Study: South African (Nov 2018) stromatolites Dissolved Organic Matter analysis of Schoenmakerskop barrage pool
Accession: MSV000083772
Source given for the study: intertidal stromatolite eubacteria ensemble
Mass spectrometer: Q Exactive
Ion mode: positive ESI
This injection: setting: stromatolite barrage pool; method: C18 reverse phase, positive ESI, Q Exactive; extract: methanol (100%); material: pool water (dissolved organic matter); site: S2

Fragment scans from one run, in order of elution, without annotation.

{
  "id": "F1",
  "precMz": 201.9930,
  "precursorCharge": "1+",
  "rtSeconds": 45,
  "productMz": [78.997, 84.960, 97.008, 97.991, 116.002, 118.880, 120.024, 123.068, 130.008, 133.017, 139.063, 148.018, 161.012, 178.988],
  "relInt": [122, 36, 749, 50, 42, 32, 308, 57, 603, 30, 34, 1000, 31, 46]
}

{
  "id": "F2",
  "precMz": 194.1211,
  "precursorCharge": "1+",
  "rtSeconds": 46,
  "productMz": [78.985, 82.933, 96.995, 108.961, 115.006, 118.954, 122.019, 141.970, 142.978, 147.957, 156.957, 170.973, 176.110, 194.120],
  "relInt": [14, 26, 205, 33, 17, 15, 11, 83, 55, 15, 21, 138, 108, 1000]
}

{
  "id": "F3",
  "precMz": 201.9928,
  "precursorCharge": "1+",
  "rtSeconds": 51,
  "productMz": [78.997, 84.044, 84.960, 97.008, 97.991, 116.002, 120.024, 130.008, 133.017, 148.018, 161.001, 161.014, 168.993, 178.988],
  "relInt": [123, 27, 39, 774, 57, 51, 295, 682, 28, 1000, 36, 27, 43, 95]
}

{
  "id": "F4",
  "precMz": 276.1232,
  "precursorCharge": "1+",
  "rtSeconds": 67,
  "productMz": [84.044, 102.055, 115.075, 116.070, 138.055, 162.077, 172.112, 216.123, 230.116, 232.111, 232.148, 258.115, 259.074, 276.125],
  "relInt": [27, 67, 32, 26, 21, 20, 13, 244, 25, 46, 32, 27, 13, 1000]
}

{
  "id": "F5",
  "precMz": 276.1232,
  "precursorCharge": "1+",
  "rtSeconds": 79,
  "productMz": [84.044, 96.044, 98.060, 102.055, 115.075, 126.055, 138.055, 144.065, 168.065, 186.076, 216.123, 230.116, 258.114, 276.125],
  "relInt": [44, 42, 32, 71, 33, 102, 582, 111, 104, 66, 248, 30, 37, 1000]
}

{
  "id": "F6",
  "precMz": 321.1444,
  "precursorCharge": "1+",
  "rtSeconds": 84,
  "productMz": [126.055, 128.071, 138.055, 144.066, 146.081, 168.065, 174.076, 186.076, 275.102, 276.108, 277.156, 303.099, 303.136, 321.147],
  "relInt": [33, 23, 169, 30, 28, 77, 92, 76, 22, 68, 20, 54, 43, 1000]
}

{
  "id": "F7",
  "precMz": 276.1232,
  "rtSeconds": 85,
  "productMz": [84.045, 96.044, 98.060, 102.055, 115.075, 126.055, 138.055, 144.065, 168.065, 186.076, 216.123, 230.115, 258.114, 276.125],
  "relInt": [40, 31, 31, 70, 34, 85, 477, 95, 81, 60, 254, 29, 38, 1000]
}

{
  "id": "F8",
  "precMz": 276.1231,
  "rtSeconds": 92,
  "productMz": [84.044, 96.044, 98.060, 102.055, 126.055, 138.055, 144.065, 168.065, 186.076, 216.123, 230.116, 232.147, 258.114, 276.125],
  "relInt": [18, 26, 26, 27, 62, 389, 85, 81, 51, 87, 23, 19, 38, 1000]
}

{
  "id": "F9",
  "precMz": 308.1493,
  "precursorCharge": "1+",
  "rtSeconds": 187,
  "productMz": [124.039, 138.055, 150.055, 216.102, 244.095, 244.133, 247.143, 254.117, 262.105, 262.145, 272.128, 290.106, 290.139, 308.151],
  "relInt": [95, 77, 107, 45, 25, 298, 26, 35, 35, 60, 141, 70, 777, 1000]
}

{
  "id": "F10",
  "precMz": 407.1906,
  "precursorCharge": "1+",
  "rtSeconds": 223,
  "productMz": [255.101, 297.113, 302.129, 304.144, 325.108, 329.140, 330.124, 343.119, 347.151, 349.183, 361.129, 371.111, 389.119, 389.175],
  "relInt": [209, 205, 226, 206, 203, 254, 1000, 345, 883, 322, 330, 243, 536, 624]
}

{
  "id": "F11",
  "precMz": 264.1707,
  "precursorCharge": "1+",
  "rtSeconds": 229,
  "productMz": [105.070, 114.055, 116.071, 117.074, 120.081, 121.084, 122.096, 143.081, 164.107, 176.107, 193.133, 218.116, 235.144, 246.114],
  "relInt": [478, 1000, 262, 131, 186, 202, 474, 949, 77, 493, 724, 83, 93, 90]
}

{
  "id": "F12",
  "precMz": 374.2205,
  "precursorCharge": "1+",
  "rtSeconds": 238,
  "productMz": [77.005, 95.016, 145.068, 147.047, 189.094, 233.120, 311.111, 321.133, 321.173, 328.158, 339.107, 339.143, 356.116, 356.155],
  "relInt": [161, 606, 1000, 408, 332, 180, 81, 88, 222, 98, 130, 99, 148, 225]
}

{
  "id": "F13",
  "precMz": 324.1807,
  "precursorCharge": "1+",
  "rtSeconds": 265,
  "productMz": [135.117, 154.050, 168.065, 182.081, 228.102, 240.138, 242.117, 246.112, 250.130, 257.141, 264.159, 288.159, 306.170, 324.184],
  "relInt": [66, 284, 95, 55, 73, 243, 134, 137, 52, 135, 75, 727, 405, 1000]
}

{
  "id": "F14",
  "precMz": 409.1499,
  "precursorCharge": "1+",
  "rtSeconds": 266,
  "productMz": [109.065, 253.122, 257.116, 285.112, 299.129, 303.124, 327.123, 331.118, 345.134, 363.145, 373.125, 391.135, 391.181, 409.145],
  "relInt": [302, 306, 318, 324, 437, 305, 473, 295, 722, 467, 485, 750, 317, 1000]
}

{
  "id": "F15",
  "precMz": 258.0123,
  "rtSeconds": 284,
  "productMz": [131.073, 141.028, 168.039, 169.024, 169.046, 184.034, 186.049, 222.086, 240.096, 258.012],
  "relInt": [58, 80, 83, 31, 102, 12, 48, 16, 1000, 174]
}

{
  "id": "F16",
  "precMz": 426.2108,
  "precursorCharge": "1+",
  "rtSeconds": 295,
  "productMz": [113.071, 141.066, 159.077, 269.124, 299.135, 317.138, 327.122, 345.133, 363.143, 373.128, 373.166, 391.139, 391.177, 409.189],
  "relInt": [41, 1000, 28, 427, 184, 25, 26, 48, 60, 43, 33, 87, 39, 210]
}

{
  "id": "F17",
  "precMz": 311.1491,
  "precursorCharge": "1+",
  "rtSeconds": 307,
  "productMz": [109.065, 121.065, 127.075, 139.075, 149.060, 177.091, 205.122, 219.138, 229.122, 233.117, 247.133, 265.143, 275.128, 293.138],
  "relInt": [151, 130, 545, 381, 131, 147, 119, 171, 141, 1000, 391, 305, 407, 553]
}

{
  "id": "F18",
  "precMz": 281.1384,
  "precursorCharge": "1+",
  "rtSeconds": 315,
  "productMz": [83.086, 109.101, 111.080, 113.023, 127.112, 137.023, 153.091, 203.106, 205.086, 217.122, 221.117, 235.132, 245.117, 263.128],
  "relInt": [169, 308, 756, 437, 423, 279, 160, 216, 178, 251, 682, 244, 192, 1000]
}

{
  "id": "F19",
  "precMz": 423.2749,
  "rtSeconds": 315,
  "productMz": [89.060, 109.065, 123.080, 271.133, 299.128, 317.138, 341.138, 345.133, 359.149, 377.160, 387.139, 391.252, 405.149, 405.196],
  "relInt": [637, 515, 449, 414, 465, 458, 521, 419, 823, 537, 578, 830, 1000, 466]
}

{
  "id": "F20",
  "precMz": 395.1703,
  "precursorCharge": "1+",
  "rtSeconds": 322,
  "productMz": [109.065, 135.080, 229.122, 271.133, 285.148, 289.143, 313.143, 317.138, 331.154, 349.165, 359.149, 377.159, 378.153, 395.166],
  "relInt": [285, 294, 290, 309, 298, 445, 401, 289, 557, 376, 611, 783, 318, 1000]
}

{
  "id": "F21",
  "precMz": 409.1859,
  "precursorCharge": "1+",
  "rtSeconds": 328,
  "productMz": [109.065, 123.080, 135.080, 257.117, 285.148, 327.159, 345.133, 345.170, 363.141, 373.167, 391.137, 391.180, 392.178, 409.181],
  "relInt": [332, 313, 286, 312, 293, 426, 371, 432, 350, 435, 344, 580, 286, 1000]
}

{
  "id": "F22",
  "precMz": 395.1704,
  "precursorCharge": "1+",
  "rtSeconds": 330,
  "productMz": [123.080, 135.080, 215.106, 271.133, 285.148, 289.143, 313.143, 317.138, 331.154, 349.164, 359.148, 360.147, 377.158, 378.158],
  "relInt": [337, 339, 324, 438, 383, 326, 548, 390, 671, 566, 663, 337, 1000, 509]
}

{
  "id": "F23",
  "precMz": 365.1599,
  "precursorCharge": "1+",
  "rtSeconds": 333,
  "productMz": [213.127, 221.130, 231.138, 241.122, 255.138, 259.133, 273.149, 283.133, 287.128, 301.144, 319.154, 329.138, 347.149, 365.157],
  "relInt": [220, 236, 214, 250, 258, 250, 285, 279, 217, 493, 378, 363, 678, 1000]
}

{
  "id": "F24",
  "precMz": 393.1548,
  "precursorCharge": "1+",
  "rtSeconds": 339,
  "productMz": [135.080, 241.122, 301.143, 311.164, 315.123, 329.138, 329.175, 347.149, 347.186, 357.133, 357.171, 375.144, 375.182, 393.151],
  "relInt": [344, 394, 353, 357, 340, 608, 426, 519, 452, 414, 402, 869, 532, 1000]
}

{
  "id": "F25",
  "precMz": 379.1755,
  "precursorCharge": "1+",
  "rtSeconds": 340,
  "productMz": [107.086, 161.096, 173.096, 227.143, 255.137, 269.154, 273.148, 297.149, 315.159, 333.170, 343.154, 361.126, 361.164, 379.172],
  "relInt": [240, 245, 245, 241, 257, 302, 285, 339, 607, 411, 483, 353, 846, 1000]
}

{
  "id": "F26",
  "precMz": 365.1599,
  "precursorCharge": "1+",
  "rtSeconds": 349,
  "productMz": [123.080, 213.127, 241.122, 255.138, 259.133, 273.150, 283.132, 301.144, 319.154, 329.138, 329.175, 347.149, 347.190, 365.156],
  "relInt": [336, 332, 359, 298, 349, 352, 313, 646, 464, 412, 393, 780, 487, 1000]
}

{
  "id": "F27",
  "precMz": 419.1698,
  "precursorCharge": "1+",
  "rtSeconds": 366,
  "productMz": [84.081, 109.065, 123.080, 283.130, 313.144, 327.159, 355.154, 355.191, 373.162, 383.147, 383.187, 401.158, 401.199, 419.168],
  "relInt": [507, 378, 328, 390, 346, 335, 440, 393, 466, 396, 395, 692, 503, 1000]
}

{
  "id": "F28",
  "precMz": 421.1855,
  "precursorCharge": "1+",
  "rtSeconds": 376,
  "productMz": [95.085, 107.086, 109.065, 119.085, 123.080, 135.080, 145.101, 297.148, 339.159, 357.170, 375.181, 385.163, 403.173, 421.180],
  "relInt": [376, 355, 438, 401, 362, 358, 377, 363, 496, 559, 532, 564, 819, 1000]
}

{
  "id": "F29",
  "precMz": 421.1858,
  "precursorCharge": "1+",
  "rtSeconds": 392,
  "productMz": [81.070, 107.086, 119.086, 123.080, 133.101, 173.096, 297.148, 315.159, 339.159, 357.170, 375.181, 385.159, 385.208, 403.171],
  "relInt": [409, 472, 427, 425, 415, 442, 419, 438, 500, 690, 543, 491, 398, 1000]
}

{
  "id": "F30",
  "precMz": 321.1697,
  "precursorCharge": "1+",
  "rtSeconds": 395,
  "productMz": [107.085, 109.065, 111.044, 145.101, 149.096, 215.143, 243.138, 257.154, 261.149, 275.164, 285.148, 303.123, 303.159, 321.168],
  "relInt": [206, 208, 267, 206, 228, 223, 220, 308, 258, 288, 285, 202, 567, 1000]
}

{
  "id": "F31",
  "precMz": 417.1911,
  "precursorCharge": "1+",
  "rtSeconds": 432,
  "productMz": [107.085, 119.085, 123.080, 135.080, 145.101, 159.117, 161.096, 163.112, 353.175, 357.170, 371.186, 381.168, 399.180, 417.186],
  "relInt": [282, 262, 229, 269, 269, 245, 229, 251, 357, 316, 381, 299, 1000, 832]
}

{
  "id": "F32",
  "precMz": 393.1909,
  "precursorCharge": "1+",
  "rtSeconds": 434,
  "productMz": [87.044, 95.086, 107.086, 109.065, 123.080, 133.101, 145.101, 149.096, 159.117, 329.175, 347.185, 357.169, 375.179, 393.186],
  "relInt": [532, 475, 510, 486, 501, 498, 499, 433, 437, 597, 429, 449, 850, 1000]
}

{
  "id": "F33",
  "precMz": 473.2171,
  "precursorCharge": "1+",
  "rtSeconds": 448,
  "productMz": [95.085, 107.086, 119.085, 121.101, 123.080, 135.081, 279.138, 325.141, 339.156, 367.188, 395.184, 423.179, 455.201, 473.212],
  "relInt": [265, 278, 255, 266, 254, 256, 473, 271, 309, 293, 315, 384, 459, 1000]
}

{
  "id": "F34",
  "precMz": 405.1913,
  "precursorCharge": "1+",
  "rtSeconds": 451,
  "productMz": [81.070, 95.086, 107.085, 119.086, 121.101, 133.101, 149.096, 341.174, 342.208, 359.185, 369.208, 387.179, 387.219, 405.188],
  "relInt": [468, 515, 549, 470, 471, 443, 452, 534, 457, 692, 437, 893, 572, 1000]
}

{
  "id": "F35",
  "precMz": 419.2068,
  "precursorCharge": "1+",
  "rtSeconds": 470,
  "productMz": [81.070, 83.049, 95.086, 107.086, 109.101, 119.086, 121.101, 123.081, 145.101, 228.232, 355.190, 383.183, 401.195, 419.203],
  "relInt": [333, 312, 396, 391, 314, 356, 395, 336, 317, 336, 350, 355, 556, 1000]
}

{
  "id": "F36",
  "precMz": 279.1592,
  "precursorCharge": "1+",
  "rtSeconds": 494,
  "productMz": [119.085, 133.101, 145.101, 173.132, 187.112, 190.058, 215.107, 215.143, 219.138, 233.117, 233.153, 243.138, 261.149, 279.157],
  "relInt": [231, 252, 304, 263, 260, 334, 278, 342, 266, 350, 475, 301, 673, 1000]
}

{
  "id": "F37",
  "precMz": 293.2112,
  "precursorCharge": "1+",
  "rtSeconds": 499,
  "productMz": [95.085, 99.044, 107.085, 121.101, 133.101, 147.117, 149.096, 159.117, 215.143, 219.138, 257.153, 275.164, 275.200, 293.209],
  "relInt": [702, 608, 613, 608, 580, 696, 593, 682, 666, 664, 623, 771, 1000, 973]
}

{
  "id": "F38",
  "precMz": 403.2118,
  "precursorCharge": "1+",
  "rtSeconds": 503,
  "productMz": [81.070, 93.070, 95.086, 107.086, 109.065, 109.101, 121.101, 123.080, 133.101, 149.096, 339.196, 367.188, 385.200, 403.207],
  "relInt": [249, 229, 337, 271, 213, 265, 294, 209, 268, 212, 274, 255, 418, 1000]
}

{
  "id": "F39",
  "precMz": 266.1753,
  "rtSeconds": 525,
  "productMz": [109.065, 135.080, 177.127, 189.127, 203.143, 205.159, 206.162, 220.169, 231.138, 234.120, 248.136, 248.165, 249.148, 266.179],
  "relInt": [301, 303, 896, 177, 518, 844, 165, 361, 454, 193, 156, 802, 1000, 667]
}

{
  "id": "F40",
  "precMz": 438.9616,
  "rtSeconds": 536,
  "productMz": [95.085, 107.086, 109.101, 119.085, 121.101, 133.101, 207.092, 240.954, 352.964, 369.942, 371.938, 398.949, 418.955, 438.963],
  "relInt": [39, 41, 32, 31, 43, 40, 50, 120, 54, 276, 1000, 112, 536, 91]
}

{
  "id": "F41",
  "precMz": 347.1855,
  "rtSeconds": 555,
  "productMz": [81.070, 93.070, 95.085, 107.085, 109.101, 119.085, 121.101, 159.117, 283.107, 287.164, 294.215, 329.174, 329.212, 347.183],
  "relInt": [431, 409, 505, 508, 497, 372, 365, 336, 336, 518, 375, 604, 409, 1000]
}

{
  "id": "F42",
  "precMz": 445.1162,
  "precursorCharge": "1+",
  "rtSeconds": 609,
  "productMz": [81.068, 95.084, 107.083, 109.099, 119.083, 121.099, 133.099, 145.099, 192.029, 415.068, 428.206, 429.085, 430.092, 445.116],
  "relInt": [28, 42, 36, 40, 30, 33, 31, 26, 219, 26, 370, 28, 67, 1000]
}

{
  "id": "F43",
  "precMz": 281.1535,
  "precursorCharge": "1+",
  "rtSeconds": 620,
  "productMz": [81.070, 95.085, 105.033, 107.085, 109.101, 121.101, 133.101, 165.091, 175.075, 235.148, 249.147, 249.184, 263.143, 281.152],
  "relInt": [242, 311, 293, 212, 221, 191, 195, 279, 1000, 239, 229, 242, 995, 916]
}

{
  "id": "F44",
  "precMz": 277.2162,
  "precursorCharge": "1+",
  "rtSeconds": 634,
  "productMz": [85.065, 95.085, 107.085, 109.101, 113.096, 121.101, 133.101, 147.117, 149.096, 161.096, 161.132, 201.164, 259.206, 277.214],
  "relInt": [77, 237, 91, 104, 183, 107, 78, 85, 168, 72, 70, 99, 114, 1000]
}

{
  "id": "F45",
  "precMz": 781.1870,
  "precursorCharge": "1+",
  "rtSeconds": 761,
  "productMz": [91.057, 93.054, 169.053, 287.007, 299.062, 301.060, 302.061, 356.072, 357.069, 358.069, 360.028, 361.027, 362.026, 781.188],
  "relInt": [365, 110, 92, 128, 117, 180, 105, 92, 178, 132, 87, 118, 109, 1000]
}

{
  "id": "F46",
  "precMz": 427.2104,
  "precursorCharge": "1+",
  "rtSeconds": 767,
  "productMz": [83.085, 85.101, 95.085, 97.101, 112.957, 142.938, 147.115, 324.328, 347.254, 385.179, 386.181, 396.354, 407.465, 427.210],
  "relInt": [11, 10, 11, 9, 10, 130, 9, 12, 21, 44, 398, 11, 10, 1000]
}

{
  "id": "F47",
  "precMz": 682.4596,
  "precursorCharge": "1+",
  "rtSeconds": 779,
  "productMz": [236.149, 367.110, 383.140, 423.171, 439.204, 441.181, 479.234, 497.245, 535.296, 553.307, 591.359, 609.371, 647.422, 665.434],
  "relInt": [36, 68, 72, 187, 64, 45, 436, 248, 412, 157, 830, 108, 1000, 91]
}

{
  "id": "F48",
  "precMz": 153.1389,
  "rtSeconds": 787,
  "productMz": [79.997, 88.004, 89.002, 98.007, 100.014, 101.011, 111.968, 112.018, 117.959, 118.967, 129.979, 135.970, 140.975, 153.139],
  "relInt": [78, 26, 1000, 359, 49, 177, 106, 426, 265, 42, 40, 157, 97, 275]
}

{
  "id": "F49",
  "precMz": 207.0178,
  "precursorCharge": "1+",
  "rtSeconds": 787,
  "productMz": [115.964, 116.972, 133.975, 138.980, 142.975, 148.087, 149.070, 156.991, 165.114, 165.991, 166.097, 184.001, 190.097, 207.017],
  "relInt": [1000, 60, 376, 15, 18, 29, 16, 98, 46, 86, 23, 151, 34, 25]
}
